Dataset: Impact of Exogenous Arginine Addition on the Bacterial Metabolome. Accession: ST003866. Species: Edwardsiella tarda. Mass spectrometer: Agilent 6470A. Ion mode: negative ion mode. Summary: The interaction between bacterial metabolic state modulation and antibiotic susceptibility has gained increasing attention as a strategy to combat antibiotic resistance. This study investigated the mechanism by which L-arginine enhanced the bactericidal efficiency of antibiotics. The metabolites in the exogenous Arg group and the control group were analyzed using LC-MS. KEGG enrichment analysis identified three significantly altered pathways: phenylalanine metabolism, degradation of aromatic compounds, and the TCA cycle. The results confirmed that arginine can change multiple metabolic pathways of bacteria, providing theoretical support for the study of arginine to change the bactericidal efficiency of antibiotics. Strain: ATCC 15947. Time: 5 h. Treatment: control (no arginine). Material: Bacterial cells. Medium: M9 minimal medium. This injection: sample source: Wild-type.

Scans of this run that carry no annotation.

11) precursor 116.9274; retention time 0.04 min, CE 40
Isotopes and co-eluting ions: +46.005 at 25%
Big peaks (above 20% of base peak) | 116.9276
Mid-size peaks (5-20%) | 99.9245
Small peaks (below 5%) | 100.9247 / 73.0282

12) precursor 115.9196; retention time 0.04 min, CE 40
Big peaks (above 20% of base peak) | 115.9196 / 99.9245
Small peaks (below 5%) | 100.9867 / 72.9918

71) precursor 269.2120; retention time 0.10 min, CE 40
Big peaks (above 20% of base peak) | 269.2117
Mid-size peaks (5-20%) | 251.2013 / 223.9068 / 220.9498 / 183.9122 / 181.8963 / 103.9186
Small peaks (below 5%) | 212.8774 / 191.9044 / 180.8415 / 171.1019 / 166.9088 / 160.1543 / 150.9140 / 99.9239 / 87.9237 / 78.9576 / 71.0123

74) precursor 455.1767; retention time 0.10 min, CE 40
Big peaks (above 20% of base peak) | 218.7584 / 103.9192 / 78.9578
Mid-size peaks (5-20%) | 308.8982 / 307.8546 / 283.8015 / 193.8587 / 175.8493 / 174.9556 / 146.9604 / 96.9684 / 87.9240

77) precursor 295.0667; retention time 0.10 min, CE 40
Big peaks (above 20% of base peak) | 282.8303 / 268.8525 / 266.8367 / 250.8947 / 250.8428 / 224.8602 / 212.8789 / 193.8598 / 178.8729 / 166.9089 / 146.8830 / 103.9191 / 87.9241
Mid-size peaks (5-20%) | 283.8015 / 247.2687 / 162.8770 / 78.9581 / 59.0127

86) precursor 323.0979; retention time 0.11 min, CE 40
Big peaks (above 20% of base peak) | 280.8689 / 262.8580 / 250.8952 / 236.8790 / 218.8682 / 193.8599 / 178.8727 / 175.8485 / 174.8777 / 146.9378 / 130.9427 / 130.8875 / 116.9632 / 103.9190 / 102.9475 / 87.9240
Mid-size peaks (5-20%) | 212.8784 / 160.9538

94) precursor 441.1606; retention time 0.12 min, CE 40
Big peaks (above 20% of base peak) | 293.3282 / 283.7999 / 279.7702 / 218.2228 / 218.1957
Mid-size peaks (5-20%) | 323.8816 / 286.8044 / 198.0038 / 183.9148 / 174.9554 / 146.9373 / 103.9190

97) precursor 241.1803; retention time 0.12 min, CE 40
Big peaks (above 20% of base peak) | 241.1807 / 212.9150 / 194.9048 / 150.9144
Mid-size peaks (5-20%) | 184.9121 / 183.9120 / 182.9010 / 168.9252 / 166.9095 / 132.9038
Small peaks (below 5%) | 196.8385 / 181.8969 / 151.9139 / 103.9190 / 78.9576

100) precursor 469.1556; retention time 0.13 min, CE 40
Big peaks (above 20% of base peak) | 322.8790 / 283.8016 / 280.8683 / 262.8571 / 236.8792 / 219.9442 / 218.8683 / 174.9554 / 174.8774 / 146.9375 / 130.8873 / 103.9189 / 102.9474 / 87.9241
Mid-size peaks (5-20%) | 263.7759 / 212.8796 / 175.8498 / 146.9597

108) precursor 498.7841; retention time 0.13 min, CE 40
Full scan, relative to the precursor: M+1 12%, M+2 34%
Big peaks (above 20% of base peak) | 352.8544 / 218.2193 / 190.9278 / 174.8780 / 146.9374 / 102.9475
Mid-size peaks (5-20%) | 316.0861 / 280.8694 / 224.8026 / 218.1796 / 181.8036 / 176.0503 / 130.8876 / 119.0673 / 106.0170 / 87.9238

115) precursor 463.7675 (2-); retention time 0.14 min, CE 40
Big peaks (above 20% of base peak) | 283.8006 / 267.2328 / 218.8898
Mid-size peaks (5-20%) | 413.7928 / 395.7809 / 369.8029 / 351.7906 / 279.7686 / 267.8049 / 263.8090 / 196.0364 / 157.9296 / 99.9243 / 78.9576

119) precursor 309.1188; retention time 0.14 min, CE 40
Big peaks (above 20% of base peak) | 280.8697 / 262.8584 / 236.8796 / 218.8679 / 193.8601 / 190.9279 / 190.8741 / 178.8723 / 174.8779 / 146.9376 / 146.8830 / 130.8877 / 103.9190 / 102.9476 / 87.9240
Mid-size peaks (5-20%) | 212.8784 / 175.8490 / 118.9422

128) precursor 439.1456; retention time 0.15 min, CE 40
Big peaks (above 20% of base peak) | 283.8016 / 279.7701 / 267.8069 / 263.7749 / 193.8601 / 177.8646 / 175.8494 / 103.9190 / 99.9243 / 87.9241 / 78.9578
Mid-size peaks (5-20%) | 212.8793

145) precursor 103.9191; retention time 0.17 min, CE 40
Big peaks (above 20% of base peak) | 103.9194
Small peaks (below 5%) | 87.9240

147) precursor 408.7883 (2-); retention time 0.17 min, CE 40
Big peaks (above 20% of base peak) | 370.8098 / 364.7999 / 352.7981 / 350.8070 / 308.8083 / 276.8409 / 264.8164 / 263.7741 / 218.8667 / 218.7978 / 176.8562 / 175.8489 / 174.8776 / 146.9380 / 130.8878 / 103.9193 / 87.9243 / 78.9579

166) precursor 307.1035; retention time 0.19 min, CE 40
Big peaks (above 20% of base peak) | 217.8599 / 193.8598 / 175.8491 / 103.9190 / 87.9241
Mid-size peaks (5-20%) | 283.8013 / 263.8657 / 250.8937 / 223.8703 / 195.8758 / 189.8646 / 178.8727 / 177.8646 / 173.8698 / 161.8695 / 116.9633 / 104.9268 / 102.9475

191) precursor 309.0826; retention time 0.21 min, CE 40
Big peaks (above 20% of base peak) | 280.8685 / 262.8579 / 236.8785 / 218.8676 / 190.9274 / 174.8777 / 146.9374 / 130.8875 / 103.9190 / 102.9475 / 87.9240
Mid-size peaks (5-20%) | 193.8601 / 190.8731 / 178.8731 / 176.8574 / 175.8494 / 146.8826 / 118.9421

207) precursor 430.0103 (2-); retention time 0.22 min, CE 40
Big peaks (above 20% of base peak) | 78.9578
Mid-size peaks (5-20%) | 781.0781 / 605.5060 / 451.3074 / 415.7318 / 268.3774 / 249.2605 / 224.8154 / 218.7128 / 188.8587 / 146.9380 / 106.1862 / 99.9247
Small peaks (below 5%) | 71.5041

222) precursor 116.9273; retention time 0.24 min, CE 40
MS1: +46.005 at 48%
Big peaks (above 20% of base peak) | 116.9276 / 99.9246
Small peaks (below 5%) | 100.9246 / 73.0282

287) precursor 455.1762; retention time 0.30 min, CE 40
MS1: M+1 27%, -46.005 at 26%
Big peaks (above 20% of base peak) | 365.8865 / 223.2754 / 156.2028 / 97.0222

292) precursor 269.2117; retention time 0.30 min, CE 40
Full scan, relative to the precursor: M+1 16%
Big peaks (above 20% of base peak) | 269.2117
Mid-size peaks (5-20%) | 221.7529

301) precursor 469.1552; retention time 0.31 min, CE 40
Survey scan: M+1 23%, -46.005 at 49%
Big peaks (above 20% of base peak) | 435.2208 / 221.4510 / 221.4261

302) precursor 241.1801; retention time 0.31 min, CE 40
Big peaks (above 20% of base peak) | 241.1807
Mid-size peaks (5-20%) | 220.1685

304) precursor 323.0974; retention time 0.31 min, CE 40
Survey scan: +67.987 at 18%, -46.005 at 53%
Big peaks (above 20% of base peak) | 260.9770 / 221.7897 / 74.0890 / 64.2659

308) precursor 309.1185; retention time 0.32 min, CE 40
Big peaks (above 20% of base peak) | 234.8391 / 220.1754 / 220.1494

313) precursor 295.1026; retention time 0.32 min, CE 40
Big peaks (above 20% of base peak) | 186.0081

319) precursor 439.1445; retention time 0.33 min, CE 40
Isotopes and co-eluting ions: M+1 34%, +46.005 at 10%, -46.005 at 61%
Big peaks (above 20% of base peak) | 434.0133 / 259.9913 / 219.9683 / 219.9414
Mid-size peaks (5-20%) | 82.9529

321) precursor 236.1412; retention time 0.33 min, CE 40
Big peaks (above 20% of base peak) | 236.1410 / 151.0755
Mid-size peaks (5-20%) | 221.1179 / 181.0336 / 74.9006

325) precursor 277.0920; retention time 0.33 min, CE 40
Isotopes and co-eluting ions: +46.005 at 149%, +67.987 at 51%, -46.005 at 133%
Big peaks (above 20% of base peak) | 219.7482
Mid-size peaks (5-20%) | 277.0923 / 223.0916 / 201.8233

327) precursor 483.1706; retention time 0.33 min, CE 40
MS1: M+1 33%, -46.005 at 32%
Big peaks (above 20% of base peak) | 295.0164 / 223.4962 / 220.2383 / 220.2124 / 128.6977 / 124.3742 / 105.7888 / 51.3673

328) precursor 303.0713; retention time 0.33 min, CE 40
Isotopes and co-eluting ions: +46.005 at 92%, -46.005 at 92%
Big peaks (above 20% of base peak) | 224.8015 / 181.0481 / 151.3456 / 134.2041 / 99.0075 / 87.2854 / 63.2974

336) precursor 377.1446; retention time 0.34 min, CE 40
Big peaks (above 20% of base peak) | 282.6714 / 266.6955 / 243.4893 / 228.0409 / 221.6440 / 220.6488 / 214.3760 / 183.4825 / 129.2931 / 87.0408 / 79.0177 / 76.6033 / 62.5441

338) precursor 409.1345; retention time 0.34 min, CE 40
Big peaks (above 20% of base peak) | 219.2409 / 219.2143 / 79.0181
Mid-size peaks (5-20%) | 339.8777 / 172.1183 / 64.9645

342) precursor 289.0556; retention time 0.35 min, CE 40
Big peaks (above 20% of base peak) | 240.8507 / 223.1855 / 223.1613 / 99.0078 / 72.9920

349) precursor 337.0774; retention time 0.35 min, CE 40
Big peaks (above 20% of base peak) | 284.5933 / 220.3258 / 87.0077
Mid-size peaks (5-20%) | 146.5409 / 70.2973 / 62.3639 / 54.3481 / 53.5818

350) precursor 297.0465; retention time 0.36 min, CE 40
Big peaks (above 20% of base peak) | 297.0460 / 264.9844 / 149.0084 / 87.0074
Mid-size peaks (5-20%) | 224.8193 / 224.7967 / 103.8625 / 91.9372 / 57.9968

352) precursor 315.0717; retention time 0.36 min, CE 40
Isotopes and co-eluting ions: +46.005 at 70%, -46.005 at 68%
Big peaks (above 20% of base peak) | 303.4553 / 218.4295 / 218.4025 / 188.4335
Mid-size peaks (5-20%) | 189.0302 / 175.9011

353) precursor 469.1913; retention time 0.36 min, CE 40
Big peaks (above 20% of base peak) | 372.3713 / 359.6600 / 321.4917 / 221.5172 / 189.0468 / 133.7352 / 93.8031 / 88.4627 / 77.5845

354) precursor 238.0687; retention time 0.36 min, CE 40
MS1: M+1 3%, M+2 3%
Big peaks (above 20% of base peak) | 223.0274 / 113.0230
Mid-size peaks (5-20%) | 173.0459 / 97.9988

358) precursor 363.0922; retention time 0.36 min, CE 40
Big peaks (above 20% of base peak) | 221.1199 / 53.9669
Mid-size peaks (5-20%) | 232.9321 / 74.0470

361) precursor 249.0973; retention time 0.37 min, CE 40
Big peaks (above 20% of base peak) | 224.8071 / 93.0334 / 85.1111

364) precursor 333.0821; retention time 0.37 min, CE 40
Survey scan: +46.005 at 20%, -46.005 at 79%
Big peaks (above 20% of base peak) | 246.0591 / 223.9418 / 223.9207 / 100.9924 / 99.0469 / 82.9619 / 79.0178

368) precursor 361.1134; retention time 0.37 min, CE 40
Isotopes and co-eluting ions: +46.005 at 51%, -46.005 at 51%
Big peaks (above 20% of base peak) | 221.8409 / 115.8906 / 97.6923 / 75.8574 / 69.9878 / 64.7333

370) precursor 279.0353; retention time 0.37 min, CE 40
Big peaks (above 20% of base peak) | 252.7802 / 129.1390 / 61.0540

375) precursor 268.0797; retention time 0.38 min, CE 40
Big peaks (above 20% of base peak) | 221.0458 / 221.0197 / 70.1042 / 62.0499

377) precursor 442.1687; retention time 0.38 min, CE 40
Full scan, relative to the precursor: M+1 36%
Big peaks (above 20% of base peak) | 219.4037
Mid-size peaks (5-20%) | 335.2086 / 303.4531 / 276.1825 / 157.5964 / 99.2427 / 51.2379

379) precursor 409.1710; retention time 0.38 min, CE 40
Big peaks (above 20% of base peak) | 219.2684
Mid-size peaks (5-20%) | 322.7710 / 215.9136 / 79.0174

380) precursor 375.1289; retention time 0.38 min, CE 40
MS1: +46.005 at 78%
Big peaks (above 20% of base peak) | 335.8305 / 264.4283 / 222.3233 / 222.2982 / 108.1937 / 73.5117 / 63.0444 / 50.5288

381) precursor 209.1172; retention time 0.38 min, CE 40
Big peaks (above 20% of base peak) | 170.2664 / 112.0392 / 97.6722 / 67.5628 / 51.9915

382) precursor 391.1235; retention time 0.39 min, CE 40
Big peaks (above 20% of base peak) | 218.7349
Mid-size peaks (5-20%) | 139.9940 / 131.8944 / 69.4366 / 53.8472

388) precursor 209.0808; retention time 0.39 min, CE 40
Big peaks (above 20% of base peak) | 194.0211 / 165.1287 / 160.9321 / 97.0282 / 80.1035

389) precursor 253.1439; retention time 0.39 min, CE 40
Big peaks (above 20% of base peak) | 253.1466 / 173.0500 / 66.0546 / 52.9602

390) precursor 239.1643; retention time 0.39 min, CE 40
Big peaks (above 20% of base peak) | 223.0277 / 219.0635 / 219.0372
Mid-size peaks (5-20%) | 239.1662 / 74.9896

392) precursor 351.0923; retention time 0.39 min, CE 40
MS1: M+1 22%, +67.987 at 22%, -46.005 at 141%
Big peaks (above 20% of base peak) | 219.4206 / 219.3946 / 121.0644 / 83.3974
Mid-size peaks (5-20%) | 91.0334 / 65.7700 / 59.8843 / 52.8148

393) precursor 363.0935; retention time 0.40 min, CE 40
Big peaks (above 20% of base peak) | 218.7945 / 218.7686
Mid-size peaks (5-20%) | 304.7055 / 87.0083

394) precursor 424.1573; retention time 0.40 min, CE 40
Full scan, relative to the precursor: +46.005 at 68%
Big peaks (above 20% of base peak) | 342.0665 / 224.8187 / 224.7961 / 218.7692 / 74.8775

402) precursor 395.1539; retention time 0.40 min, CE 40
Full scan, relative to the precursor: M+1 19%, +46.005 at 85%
Big peaks (above 20% of base peak) | 219.5851
Mid-size peaks (5-20%) | 75.6056 / 51.2801

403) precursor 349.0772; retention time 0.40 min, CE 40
Big peaks (above 20% of base peak) | 320.9007 / 233.1566 / 221.2427 / 221.2169 / 115.8881 / 80.0052

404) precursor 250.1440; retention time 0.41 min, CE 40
Big peaks (above 20% of base peak) | 250.1436 / 224.8183
Mid-size peaks (5-20%) | 224.7965 / 221.2122

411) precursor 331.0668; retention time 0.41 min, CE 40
Big peaks (above 20% of base peak) | 319.8790 / 220.3311
Mid-size peaks (5-20%) | 247.3656 / 112.8581 / 69.4025 / 68.3173

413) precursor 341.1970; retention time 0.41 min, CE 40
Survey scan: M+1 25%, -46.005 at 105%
Big peaks (above 20% of base peak) | 341.1964 / 280.3157 / 267.1241 / 224.8208 / 224.7990 / 188.8570 / 50.9287

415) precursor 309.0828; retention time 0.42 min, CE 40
Big peaks (above 20% of base peak) | 219.0851
Mid-size peaks (5-20%) | 140.1601 / 122.0446 / 70.3010 / 58.3652 / 56.7304 / 54.4430

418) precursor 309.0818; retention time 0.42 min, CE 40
Big peaks (above 20% of base peak) | 243.9026 / 224.8011 / 220.1544 / 126.9005 / 85.0956

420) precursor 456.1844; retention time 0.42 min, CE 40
Big peaks (above 20% of base peak) | 218.5252 / 218.4989
Mid-size peaks (5-20%) | 418.7560 / 241.3840 / 114.9934 / 107.9126 / 102.3555 / 87.7330 / 71.4154

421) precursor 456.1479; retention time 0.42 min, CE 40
Big peaks (above 20% of base peak) | 275.9456 / 223.7709 / 212.7709 / 102.0922 / 90.9941 / 71.0121 / 55.0838

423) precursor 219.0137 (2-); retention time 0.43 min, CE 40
Big peaks (above 20% of base peak) | 294.8607 / 224.8065 / 221.9078 / 205.1224 / 139.0022 / 113.0233 / 99.0073 / 88.0541 / 83.0127 / 75.0078 / 68.9970 / 66.6937 / 60.3796 / 59.4637 / 59.0127

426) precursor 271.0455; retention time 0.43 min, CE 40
Big peaks (above 20% of base peak) | 230.0014 / 221.4785 / 210.3792 / 197.6209 / 169.3799 / 159.7639 / 105.2687 / 75.4380 / 55.2740

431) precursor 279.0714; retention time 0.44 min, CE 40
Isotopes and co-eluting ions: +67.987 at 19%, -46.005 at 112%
Big peaks (above 20% of base peak) | 259.8274 / 206.1150 / 152.9912 / 130.8945 / 96.9752 / 55.0847

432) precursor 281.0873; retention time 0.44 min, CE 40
Big peaks (above 20% of base peak) | 224.8116 / 61.0494 / 59.0124

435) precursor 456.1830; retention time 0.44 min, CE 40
Big peaks (above 20% of base peak) | 223.8254 / 210.0725 / 179.2092 / 72.8812

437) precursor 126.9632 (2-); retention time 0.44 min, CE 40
Big peaks (above 20% of base peak) | 126.9632 / 112.0149 / 99.0075 / 95.0127 / 86.0234 / 85.0283 / 83.0126 / 71.0126 / 55.0177
Mid-size peaks (5-20%) | 221.4816 / 111.0080 / 100.0392 / 83.0491 / 82.0285 / 81.0333 / 68.9970 / 58.0286 / 57.0333

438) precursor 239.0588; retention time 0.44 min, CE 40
Big peaks (above 20% of base peak) | 223.0274
Mid-size peaks (5-20%) | 91.0206

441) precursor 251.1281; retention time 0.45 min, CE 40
Big peaks (above 20% of base peak) | 251.1266 / 223.1339 / 221.2214 / 129.0176 / 113.0231

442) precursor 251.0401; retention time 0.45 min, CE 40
Big peaks (above 20% of base peak) | 240.8801 / 224.8112 / 113.0229
